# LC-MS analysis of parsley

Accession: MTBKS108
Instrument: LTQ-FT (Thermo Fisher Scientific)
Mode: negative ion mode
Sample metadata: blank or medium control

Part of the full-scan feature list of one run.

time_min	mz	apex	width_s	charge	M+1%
101.41	443.2334	1.0e3	54	-	-
101.46	432.2451	1.6e3	72	-	-
101.46	426.2423	1.6e3	31	-	-
101.46	755.5079	1.5e3	72	-	-
101.46	331.2489	1.3e3	31	-	-
101.46	677.5681	9.8e2	33	-	-
101.46	353.2278	9.8e2	36	-	-
101.46	399.2612	7.2e2	20	-	-
101.50	678.5385	1.8e3	28	-	-
101.50	298.2470	1.7e3	33	-	-
101.50	517.2251	1.5e3	90	-	-
101.50	559.8898	1.4e3	33	-	-
101.54	445.2480	2.6e3	28	-	-
101.54	521.2591	2.4e3	71	-	-
101.54	511.2303	1.7e3	26	-	-
101.54	782.5021	1.2e3	44	-	-
101.54	999.8677	1.1e3	28	-	-
101.58	313.2384	1.2e3	112	-	-
101.58	515.2348	9.6e2	20	-	-
101.58	690.8934	8.4e2	13	-	-
101.58	353.2151	7.5e2	13	-	-
101.62	442.2661	2.4e3	31	-	-
101.62	921.2158	2.0e3	23	-	-
101.67	485.2830	2.5e3	51	-	-
101.67	409.2623	1.5e3	107	-	-
101.67	460.6178	1.5e3	26	-	-
101.67	290.9163	9.4e2	20	-	-
101.67	443.2510	8.3e2	23	-	-
101.71	707.4961	2.3e3	10	-	-
101.71	545.9695	1.4e3	13	-	-
101.71	723.5101	1.3e3	38	-	-
101.71	520.2619	1.3e3	26	-	-
101.75	498.3473	1.9e3	61	-	-
101.75	1036.8202	9.9e2	13	-	-
101.80	517.3483	2.2e3	291	-	-
101.80	1089.2458	2.1e3	87	-	-
101.80	750.9938	1.8e3	278	-	-
101.80	517.4730	1.7e3	49	-	-
101.80	725.5229	1.6e3	38	-	-
101.80	394.8219	1.5e3	31	-	-
